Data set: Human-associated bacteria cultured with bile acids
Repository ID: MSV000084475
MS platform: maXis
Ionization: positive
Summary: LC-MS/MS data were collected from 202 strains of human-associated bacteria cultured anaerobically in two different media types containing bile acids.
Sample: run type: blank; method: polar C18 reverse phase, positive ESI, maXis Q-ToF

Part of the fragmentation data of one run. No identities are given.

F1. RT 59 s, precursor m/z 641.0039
m/z	norm. int.
296.965	54
439.341	54
472.798	46
479.991	62
514.851	44
528.088	44
532.897	62
546.939	46
570.699	51
602.028	100

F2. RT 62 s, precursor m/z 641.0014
m/z	norm. int.
161.012	23
337.996	23
527.292	22
588.597	30
589.219	39
602.017	100
603.036	23
612.805	25
623.039	22
631.508	23

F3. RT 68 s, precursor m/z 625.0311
m/z	norm. int.
477.989	5
540.006	12
558.017	4
622.029	100
623.032	18

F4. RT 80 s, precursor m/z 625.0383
m/z	norm. int.
455.989	3
475.993	4
477.989	4
540.006	13
558.014	5
622.029	100
623.031	18

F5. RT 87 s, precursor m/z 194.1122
m/z	norm. int.
84.959	12
100.072	8
107.049	42
108.051	6
135.043	100
142.073	8
143.906	7
169.922	6
174.936	7
180.091	6

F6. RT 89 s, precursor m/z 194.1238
m/z	norm. int.
78.996	13
79.052	9
84.957	12
105.025	9
107.050	57
108.054	9
135.043	100
136.045	10
169.014	9
174.976	9

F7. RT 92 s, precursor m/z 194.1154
m/z	norm. int.
93.073	11
107.049	38
135.044	100
137.050	14
139.056	9
141.971	10
154.933	12
158.916	9
169.923	9
170.971	14

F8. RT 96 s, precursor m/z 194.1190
m/z	norm. int.
79.053	5
84.960	24
107.049	57
108.053	6
134.939	9
135.043	100
136.049	19
150.916	5
151.028	6
152.104	7

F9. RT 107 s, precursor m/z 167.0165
m/z	norm. int.
84.895	6
84.959	100
93.075	12
102.970	18
105.045	7
118.941	8
120.079	11
121.075	8
125.980	8
138.989	5

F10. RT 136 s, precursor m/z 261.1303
m/z	norm. int.
120.963	10
162.918	8
175.926	9
176.935	8
194.959	14
206.910	10
218.134	11
228.909	9
236.951	8
261.132	100

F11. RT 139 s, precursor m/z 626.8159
m/z	norm. int.
288.919	6
477.001	7
492.805	4
540.005	5
541.003	6
542.003	8
604.145	5
623.030	61
624.033	100
625.038	10

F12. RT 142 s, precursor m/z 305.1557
m/z	norm. int.
84.080	10
91.057	11
133.077	11
148.896	10
190.011	10
220.872	10
276.894	11
279.897	12
288.870	9
305.157	100

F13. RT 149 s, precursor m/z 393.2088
m/z	norm. int.
146.064	8
148.975	10
199.185	8
206.004	10
246.024	9
254.951	11
279.969	10
310.885	13
347.933	9
393.208	100

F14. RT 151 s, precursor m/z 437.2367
m/z	norm. int.
129.098	8
159.096	9
167.001	9
191.079	8
218.874	7
262.935	7
297.190	8
320.002	10
331.921	9
437.233	100

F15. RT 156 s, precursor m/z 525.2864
m/z	norm. int.
246.061	10
302.165	8
312.916	10
330.884	8
347.088	16
364.833	12
469.444	8
483.209	12
490.867	8
525.287	100

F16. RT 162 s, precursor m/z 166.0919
m/z	norm. int.
84.960	100
102.972	5
111.050	6
120.079	11
120.952	6
120.982	12
121.054	10
140.953	6
144.995	6
159.030	6

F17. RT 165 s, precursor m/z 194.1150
m/z	norm. int.
82.932	8
84.938	9
84.957	8
91.057	9
107.051	90
108.055	9
133.060	9
135.044	100
164.970	12
167.055	9

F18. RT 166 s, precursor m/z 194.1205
m/z	norm. int.
77.038	4
103.057	10
105.043	5
106.936	5
107.049	46
119.092	6
120.044	5
135.044	100
152.015	5
194.120	7

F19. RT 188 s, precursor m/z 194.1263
m/z	norm. int.
91.058	6
107.050	65
123.095	6
129.954	6
132.999	7
133.100	6
135.044	100
136.046	28
148.074	7
174.951	8

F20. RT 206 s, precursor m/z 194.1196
m/z	norm. int.
77.040	11
95.050	9
98.987	9
107.049	98
130.072	8
135.044	100
136.046	14
137.069	6
164.985	8
194.117	13

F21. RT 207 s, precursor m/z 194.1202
m/z	norm. int.
84.961	15
98.058	11
107.049	32
108.054	19
122.064	6
135.044	100
136.048	13
146.915	6
154.078	6
183.952	6

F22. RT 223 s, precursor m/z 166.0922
m/z	norm. int.
84.960	100
95.045	6
102.971	12
103.052	10
115.005	7
120.080	8
125.985	10
131.043	6
139.091	7
150.889	7

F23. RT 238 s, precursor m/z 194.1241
m/z	norm. int.
95.072	6
107.048	73
107.960	7
132.053	7
135.044	100
135.084	5
136.043	6
137.081	8
143.002	5
171.032	6

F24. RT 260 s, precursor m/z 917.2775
m/z	norm. int.
128.952	14
136.074	18
183.148	16
185.094	12
211.101	12
296.255	100
297.256	22
327.184	12
611.724	12
697.461	16

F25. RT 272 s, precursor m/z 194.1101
m/z	norm. int.
89.037	9
101.940	8
107.049	55
122.069	10
127.975	9
134.923	10
135.043	100
150.070	7
150.112	13
178.979	13

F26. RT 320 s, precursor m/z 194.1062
m/z	norm. int.
84.958	15
102.948	7
107.048	52
108.051	10
135.045	100
136.047	4
137.109	4

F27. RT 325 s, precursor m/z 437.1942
m/z	norm. int.
92.978	8
120.991	8
157.062	9
158.977	10
162.945	10
178.990	8
197.079	12
320.906	13
323.991	9
437.190	100

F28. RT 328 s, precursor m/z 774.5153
m/z	norm. int.
86.097	11
90.976	15
158.963	14
174.046	9
226.950	17
437.194	100
438.193	25
439.192	8
472.861	9
578.400	7

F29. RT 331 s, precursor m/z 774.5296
m/z	norm. int.
80.947	10
86.101	8
90.976	13
218.913	11
226.949	10
227.966	10
294.878	15
366.872	9
437.193	100
438.208	10

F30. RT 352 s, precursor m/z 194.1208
m/z	norm. int.
77.035	9
84.938	5
107.050	68
111.930	11
125.071	6
135.046	100
136.048	9
137.092	6
150.090	7
194.119	10

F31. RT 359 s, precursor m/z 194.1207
m/z	norm. int.
79.055	16
84.078	10
91.057	10
107.049	50
126.079	9
135.045	100
136.044	9
136.084	10
149.110	8
177.055	12

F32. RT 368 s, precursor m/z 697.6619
m/z	norm. int.
204.108	10
216.920	10
226.954	19
288.929	15
297.077	11
360.323	100
361.329	11
368.904	8
402.906	8
485.953	9

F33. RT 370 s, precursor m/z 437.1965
m/z	norm. int.
87.064	100
153.063	96
158.983	92
172.878	69
172.994	88
192.985	98
234.903	71
300.898	92
303.005	76
369.191	80

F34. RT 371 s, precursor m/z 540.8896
m/z	norm. int.
99.990	10
128.954	10
158.959	11
177.010	9
200.952	100
221.097	11
316.140	9
318.909	13
336.927	13
382.877	10

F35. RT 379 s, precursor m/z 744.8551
m/z	norm. int.
137.098	9
200.954	100
323.207	8
336.930	24
437.199	11
508.003	8
525.744	9
544.906	7
560.819	13
699.230	7

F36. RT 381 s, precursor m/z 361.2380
m/z	norm. int.
90.976	44
134.071	5
147.015	4
152.058	4
158.965	13
226.949	7
267.269	4
291.145	5
323.166	4
361.236	100

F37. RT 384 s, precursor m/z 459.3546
m/z	norm. int.
124.038	8
128.949	8
219.144	7
252.882	8
275.054	6
317.175	7
346.127	8
403.284	7
457.320	8
459.355	100

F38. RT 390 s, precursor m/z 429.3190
m/z	norm. int.
90.977	31
91.057	4
158.965	16
176.986	6
226.955	9
313.181	4
324.330	6
399.207	4
427.297	6
429.318	100

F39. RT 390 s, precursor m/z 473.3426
m/z	norm. int.
135.004	5
193.959	7
200.952	54
226.873	5
226.950	6
268.257	6
335.976	6
411.073	6
459.402	8
473.348	100

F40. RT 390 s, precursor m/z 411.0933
m/z	norm. int.
89.971	17
105.070	14
116.070	12
184.071	11
184.889	16
205.046	16
269.134	14
299.064	12
366.411	11
411.099	100

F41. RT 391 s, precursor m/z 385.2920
m/z	norm. int.
121.030	5
149.044	6
207.035	7
223.063	8
225.041	26
253.080	4
281.051	5
283.029	5
299.065	15
385.291	100

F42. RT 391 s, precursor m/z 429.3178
m/z	norm. int.
90.977	39
121.065	4
144.996	4
153.065	4
158.964	20
226.949	5
324.329	4
367.356	4
427.364	4
429.320	100

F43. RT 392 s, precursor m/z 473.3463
m/z	norm. int.
184.891	5
200.951	19
227.195	12
250.175	5
259.110	4
346.863	4
382.192	5
438.316	5
471.340	8
473.346	100

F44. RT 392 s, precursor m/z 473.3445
m/z	norm. int.
90.974	5
164.157	5
200.951	13
226.881	3
263.175	5
293.077	4
411.266	4
438.285	4
471.325	5
473.347	100

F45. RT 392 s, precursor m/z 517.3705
m/z	norm. int.
184.071	7
184.893	7
198.954	7
254.877	10
269.059	8
299.182	7
326.926	8
333.075	8
498.318	8
517.370	100

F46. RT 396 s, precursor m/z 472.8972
m/z	norm. int.
167.997	22
200.952	100
302.248	14
355.245	11
406.756	10
415.312	20
422.481	16
431.172	13
440.280	13
471.326	10

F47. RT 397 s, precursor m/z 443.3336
m/z	norm. int.
101.078	5
128.952	13
172.017	5
184.977	5
270.974	5
282.292	7
325.316	7
376.218	5
405.174	7
443.334	100

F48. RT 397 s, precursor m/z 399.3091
m/z	norm. int.
130.157	9
184.891	10
193.124	7
195.178	9
198.917	7
217.009	7
265.269	7
359.166	8
397.286	16
399.309	100

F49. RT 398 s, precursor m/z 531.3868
m/z	norm. int.
184.887	2
190.927	3
200.953	9
214.981	3
259.125	2
260.125	3
262.878	2
264.931	2
308.918	3
531.388	100

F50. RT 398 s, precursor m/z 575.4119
m/z	norm. int.
176.069	4
207.138	5
215.195	5
239.083	3
346.782	5
437.189	3
491.482	5
517.393	3
573.402	5
575.410	100

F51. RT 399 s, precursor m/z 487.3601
m/z	norm. int.
80.947	3
200.204	4
228.232	10
229.231	2
283.262	6
284.270	3
311.289	2
484.470	8
485.340	5
487.359	100

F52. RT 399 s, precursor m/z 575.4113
m/z	norm. int.
161.042	3
174.927	3
297.007	4
302.873	3
310.855	4
365.798	3
490.018	4
518.409	3
573.356	3
575.412	100

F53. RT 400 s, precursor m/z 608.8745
m/z	norm. int.
164.918	3
191.071	4
200.951	100
229.098	5
268.997	4
295.227	4
336.928	13
572.334	4
605.422	20
606.423	13

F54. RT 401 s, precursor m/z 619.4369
m/z	norm. int.
351.961	16
393.972	17
413.975	19
455.989	19
475.994	18
477.993	32
540.006	93
541.014	19
558.016	37
619.435	100

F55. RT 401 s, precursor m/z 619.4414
m/z	norm. int.
393.971	17
413.980	18
415.970	20
455.983	20
475.998	15
477.992	46
540.005	100
541.013	11
558.018	31
619.439	56

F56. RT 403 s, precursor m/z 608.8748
m/z	norm. int.
90.977	5
158.965	6
186.066	5
200.952	100
201.961	9
272.021	5
336.923	13
576.855	5
605.420	11
606.411	5

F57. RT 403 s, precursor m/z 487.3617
m/z	norm. int.
90.978	4
200.203	4
229.237	3
255.234	2
283.273	5
289.124	2
410.913	2
485.340	3
485.472	2
487.361	100

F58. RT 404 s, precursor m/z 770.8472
m/z	norm. int.
158.964	18
184.900	12
200.953	22
226.952	100
294.871	17
294.933	12
362.926	32
430.920	18
437.194	12
458.903	10

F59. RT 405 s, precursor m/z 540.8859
m/z	norm. int.
90.980	6
200.951	100
227.197	9
250.177	6
257.273	10
283.263	8
284.293	20
311.296	32
336.931	6
340.215	7

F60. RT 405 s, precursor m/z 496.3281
m/z	norm. int.
83.060	10
90.977	81
158.964	97
226.878	13
226.950	100
298.178	9
371.154	10
383.236	14
448.479	9
496.326	18

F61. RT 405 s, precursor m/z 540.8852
m/z	norm. int.
158.966	11
200.952	100
201.953	8
256.265	21
283.262	12
311.294	17
312.313	7
313.303	9
336.929	8
539.300	8

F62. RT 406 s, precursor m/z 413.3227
m/z	norm. int.
95.085	7
119.087	14
120.089	9
210.047	6
235.900	7
326.100	6
343.224	12
371.223	7
411.319	8
413.321	100

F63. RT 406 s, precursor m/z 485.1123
m/z	norm. int.
90.977	13
158.968	12
225.078	6
228.228	8
252.097	7
255.236	7
283.262	15
284.262	8
352.801	7
485.116	100

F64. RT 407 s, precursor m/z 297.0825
m/z	norm. int.
90.976	100
91.058	17
158.965	30
184.889	37
224.029	13
265.021	27
266.014	17
266.999	21
281.050	20
283.032	57

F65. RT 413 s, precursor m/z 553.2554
m/z	norm. int.
158.964	5
216.932	5
226.953	7
283.262	3
419.181	7
492.285	4
550.623	15
551.582	4
551.637	7
553.254	100

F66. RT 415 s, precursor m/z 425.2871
m/z	norm. int.
81.071	20
171.004	15
184.886	29
295.112	13
357.148	45
375.149	12
409.116	21
422.378	15
423.196	30
425.283	100

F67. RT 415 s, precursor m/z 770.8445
m/z	norm. int.
90.975	9
158.961	11
200.958	8
226.951	100
227.959	9
294.941	15
362.918	10
430.919	7
437.193	8
438.197	10

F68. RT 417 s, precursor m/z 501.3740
m/z	norm. int.
83.062	16
90.977	78
158.965	100
184.893	23
226.876	8
226.951	78
252.876	9
437.203	10
499.362	13
501.376	58

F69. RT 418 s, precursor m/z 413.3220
m/z	norm. int.
119.084	14
140.953	7
150.934	7
185.892	5
232.768	7
302.142	6
348.084	8
357.147	6
372.163	6
413.327	100

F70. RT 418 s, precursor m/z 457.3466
m/z	norm. int.
184.891	20
185.886	11
212.239	11
227.199	8
246.149	7
252.882	7
256.231	10
417.212	8
455.339	11
457.344	100

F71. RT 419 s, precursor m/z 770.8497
m/z	norm. int.
90.977	12
158.963	17
200.950	7
226.952	100
294.937	7
362.860	5
362.924	19
430.845	6
430.914	13
499.912	5

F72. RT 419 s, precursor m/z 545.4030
m/z	norm. int.
195.102	7
200.954	11
210.186	7
226.879	13
252.875	9
257.263	13
284.818	7
320.869	7
543.381	11
545.402	100

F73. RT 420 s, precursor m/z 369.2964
m/z	norm. int.
83.060	9
83.088	6
128.949	8
184.887	18
185.102	8
221.129	8
237.110	6
325.331	6
326.358	8
369.298	100

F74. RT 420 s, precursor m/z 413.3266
m/z	norm. int.
90.982	7
104.061	5
138.955	6
158.967	4
174.950	4
181.835	5
194.174	7
239.096	5
371.172	6
413.322	100

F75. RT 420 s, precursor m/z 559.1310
m/z	norm. int.
80.949	5
90.976	12
158.967	7
216.941	6
226.952	16
238.926	5
311.295	10
312.299	6
357.149	6
559.132	100
